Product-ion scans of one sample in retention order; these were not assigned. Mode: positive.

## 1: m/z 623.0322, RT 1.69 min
mz: 351.9612 393.9716 475.9917 477.9862 540.0066 558.0192
Rel. Int.: 297 198 272 297 999 346

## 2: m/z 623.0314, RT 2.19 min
mz: 289.9386 331.9555 415.9698 475.9936 477.9877 540.0016 558.0185 623.0364
Rel. Int.: 181 294 175 164 348 999 413 591

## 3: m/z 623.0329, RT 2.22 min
mz: 477.9867 540.0030 558.0151
Rel. Int.: 739 999 372

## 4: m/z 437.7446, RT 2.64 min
mz: 70.0603 98.0558 126.0517 127.0838 129.0997 147.0743 155.0788 156.0812 186.1224 195.1099 227.0998 244.1285 245.1298 283.1762 284.1794 312.1789 380.2290 381.2326
Rel. Int.: 513 222 223 999 516 211 741 139 300 161 78 666 80 562 93 67 557 89

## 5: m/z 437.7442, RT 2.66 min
mz: 70.0603 98.0561 126.0529 127.0836 128.0860 129.0990 147.0735 155.0797 167.1175 186.1221 195.1115 244.1287 252.1354 283.1773 284.1814 312.1827 380.2290 381.2365
Rel. Int.: 589 176 159 999 109 460 118 738 107 383 110 735 125 528 118 79 408 144

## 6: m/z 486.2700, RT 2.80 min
mz: 70.0590 98.0546 126.0522 127.0835 129.0994 147.0728 155.0797 156.0831 167.1169 186.1193 195.1100 244.1285 252.1350 283.1774 312.1791 380.2314 381.2304 477.2826
Rel. Int.: 280 168 231 999 245 101 948 97 94 113 211 565 180 367 95 702 135 164

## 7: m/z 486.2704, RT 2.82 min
mz: 70.0598 98.0560 126.0514 127.0834 129.0990 147.0734 155.0794 156.0815 167.1166 186.1225 195.1118 244.1286 252.1340 283.1766 312.1799 380.2300 381.2338 477.2803
Rel. Int.: 525 238 247 999 289 103 811 111 116 262 172 461 139 501 108 583 103 100

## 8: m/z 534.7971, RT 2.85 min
mz: 70.0601 98.0547 126.0519 127.0835 129.1003 147.0753 155.0790 167.1164 186.1224 195.1123 244.1298 252.1332 283.1772 349.1849 380.2296 381.2334 477.2792 526.2986
Rel. Int.: 348 195 260 874 141 95 999 101 116 197 417 216 367 103 501 101 143 139

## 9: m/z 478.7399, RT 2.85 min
mz: 84.0392 110.0674 129.0626 167.0896 185.1013 194.1270 195.0788 213.1229 224.1118 240.0935 252.1072 254.1611 297.1190 335.1456 369.2226 463.2055 466.2792 467.2794
Rel. Int.: 262 999 270 222 270 172 134 644 162 144 251 520 174 115 239 159 821 156

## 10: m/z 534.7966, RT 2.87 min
mz: 70.0609 98.0561 126.0512 127.0842 129.0999 155.0788 167.1167 186.1236 195.1106 244.1295 252.1337 283.1766 312.1811 349.1839 380.2308 381.2289 477.2847 526.3035
Rel. Int.: 226 148 479 999 166 938 164 113 253 454 267 394 116 113 584 158 164 154

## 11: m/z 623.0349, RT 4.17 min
mz: 415.9615 475.9987 477.9883 540.0065 623.0320
Rel. Int.: 415 865 668 999 978

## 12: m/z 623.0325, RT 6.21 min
mz: 99.0402 293.1257 323.1461 337.1568 476.0005 477.9873 540.0076 558.0176 623.0386
Rel. Int.: 392 470 411 444 535 411 724 764 999

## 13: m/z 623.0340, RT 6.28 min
mz: 295.1340 455.9942 540.0115 623.0300
Rel. Int.: 380 393 786 999

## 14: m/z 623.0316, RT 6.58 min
mz: 123.0362 195.1004 197.0756 295.1492 337.1659 539.9996 558.0121 623.0384
Rel. Int.: 348 354 371 325 331 999 331 736

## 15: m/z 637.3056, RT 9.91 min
mz: 137.0560 147.1143 189.1641 195.0978 239.0458 295.1107 337.0236 338.0194 393.0891 394.0895 469.1217 525.1796 526.1893 581.2435 582.2464 583.2559 635.4838 637.3029
Rel. Int.: 68 149 57 58 77 66 713 78 660 144 179 574 210 999 350 109 54 188

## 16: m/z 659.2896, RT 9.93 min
mz: 123.0378 179.0676 237.1078 243.0560 253.1015 279.1588 313.1624 323.1469 391.1679 659.2893
Rel. Int.: 133 77 67 47 59 49 66 70 62 999

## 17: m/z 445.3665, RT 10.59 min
mz: 97.0589 123.0391 123.0759 137.0557 139.0726 181.0840 197.0651 255.1187 443.3491 445.3674
Rel. Int.: 47 103 68 40 40 38 40 38 61 999

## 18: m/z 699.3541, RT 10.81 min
mz: 121.0581 123.0385 137.0547 165.0846 181.0833 184.0710 193.0835 197.0733 209.0803 251.1260 255.1206 265.1060 267.1243 337.2751 363.2170 379.1752 381.1880 397.1822
Rel. Int.: 65 339 110 79 101 999 128 77 133 77 115 68 104 169 73 84 70 73

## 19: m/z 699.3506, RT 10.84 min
mz: 123.0391 137.0530 137.0938 181.0805 183.0582 184.0721 197.0779 209.0762 221.1122 223.0935 253.1416 255.1218 267.1252 311.1473 337.2736 339.2880 383.1632 385.1873
Rel. Int.: 241 136 61 165 57 999 121 137 63 92 55 67 57 63 188 98 54 63

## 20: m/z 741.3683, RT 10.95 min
mz: 121.0589 123.0407 137.0560 139.0718 181.0823 184.0725 195.0969 197.0809 209.0774 223.0918 237.1054 251.1211 253.1044 255.1194 293.1376 351.1399 381.1891 383.1812
Rel. Int.: 72 167 174 76 67 999 124 116 102 76 72 66 72 98 67 75 83 97

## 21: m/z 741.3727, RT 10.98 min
mz: 123.0388 124.9967 137.0542 184.0713 195.0958 197.0757 207.1032 209.0801 211.0931 223.0987 235.1309 255.1155 313.1591 341.1579 381.1929 397.1896 425.2121 599.5053
Rel. Int.: 162 74 83 999 70 81 60 122 72 70 89 81 76 74 57 64 71 60

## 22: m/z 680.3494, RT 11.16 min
mz: 123.0386 137.0530 181.0822 193.0853 223.0515 237.1073 239.0856 255.1193 279.1165 335.1782 381.1900 453.1266 509.1895 510.1841 565.2562 621.3163 643.2944 644.2994
Rel. Int.: 101 42 47 41 129 52 42 41 125 103 42 92 185 43 88 63 999 216

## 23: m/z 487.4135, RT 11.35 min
mz: 97.0636 123.0385 123.0807 161.0903 165.0495 181.0818 195.0842 197.0786 209.0773 265.1405 283.1147 485.3980 487.4108
Rel. Int.: 55 81 44 44 46 102 42 56 54 48 50 100 999

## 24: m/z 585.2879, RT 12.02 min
mz: 123.0381 179.0651 181.0833 193.0806 195.0972 197.0801 209.0795 223.0911 237.1076 253.1034 279.1210 295.1111 296.1528 313.1625 325.1628 327.1443 329.1622 529.4573
Rel. Int.: 999 204 547 155 149 165 261 188 253 231 205 180 151 221 222 145 225 190

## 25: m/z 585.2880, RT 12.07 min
mz: 123.0387 137.0556 179.0663 181.0814 193.0818 209.0764 211.0932 221.1089 223.0977 237.1106 253.1033 253.1331 255.1209 281.1397 295.1532 313.1621 325.1615 329.1588
Rel. Int.: 999 371 257 371 475 375 238 253 197 249 201 203 317 236 238 429 328 259

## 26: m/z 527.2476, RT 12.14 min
mz: 121.0602 123.0384 137.0533 163.0728 181.0839 193.0810 195.0994 197.0762 209.0788 211.0927 221.1144 223.0924 237.1098 267.1211 269.1372 279.1200 283.1178 525.2758
Rel. Int.: 405 999 445 450 757 274 266 488 780 288 352 496 288 405 304 322 330 346

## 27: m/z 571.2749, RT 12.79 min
mz: 121.0578 123.0390 137.0532 179.0645 181.0816 183.0627 193.0819 195.0970 197.0777 209.0781 237.1079 251.1260 255.1196 281.1060 309.1660 313.1655 329.1602 569.4909
Rel. Int.: 314 999 635 312 600 257 645 267 347 616 538 283 515 338 420 422 491 359

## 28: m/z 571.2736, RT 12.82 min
mz: 121.0582 123.0377 137.0542 181.0825 197.0760 209.0774 211.0938 237.1071 239.1309 251.1248 253.1032 253.1474 255.1210 267.1190 269.1323 325.1624 329.1570 569.4958
Rel. Int.: 353 999 585 606 614 705 358 427 361 377 363 382 558 451 363 425 425 564

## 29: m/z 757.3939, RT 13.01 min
mz: 123.0384 137.0554 153.0504 179.0663 181.0812 184.0718 193.0853 195.0993 197.0768 209.0784 221.1128 223.0943 237.1076 253.1046 255.1184 295.1538 329.1553 369.1843
Rel. Int.: 320 113 111 94 162 999 134 98 156 150 111 96 161 111 260 103 114 137

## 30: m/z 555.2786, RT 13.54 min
mz: 121.0583 123.0384 137.0548 177.0881 181.0817 193.0825 195.0990 197.0788 221.1133 223.0926 237.1077 253.1025 255.1149 265.1387 267.1203 269.1300 281.1400 313.1594
Rel. Int.: 258 999 217 221 378 324 330 201 191 440 529 172 209 174 175 243 178 221

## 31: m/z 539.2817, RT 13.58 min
mz: 123.0384 137.0536 181.0816 281.2953 282.2787 283.2807 299.3055
Rel. Int.: 96 63 55 142 999 162 115

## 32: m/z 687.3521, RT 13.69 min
mz: 121.0595 123.0390 137.0550 181.0822 197.0772 209.0781 235.1317 237.1082 255.1214 293.1345 295.1513 325.1650 329.1594 355.1442 381.1913 685.4387 685.5557 685.5912
Rel. Int.: 70 217 97 119 66 77 63 68 105 64 74 70 116 58 68 999 56 78

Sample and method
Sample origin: Homo sapiens
Acquired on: maXis
Material: sputum
Method: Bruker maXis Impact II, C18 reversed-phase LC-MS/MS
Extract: ethyl acetate and methanol
Clinical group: cystic fibrosis
Project: Longitudinal CF Sputum Samples
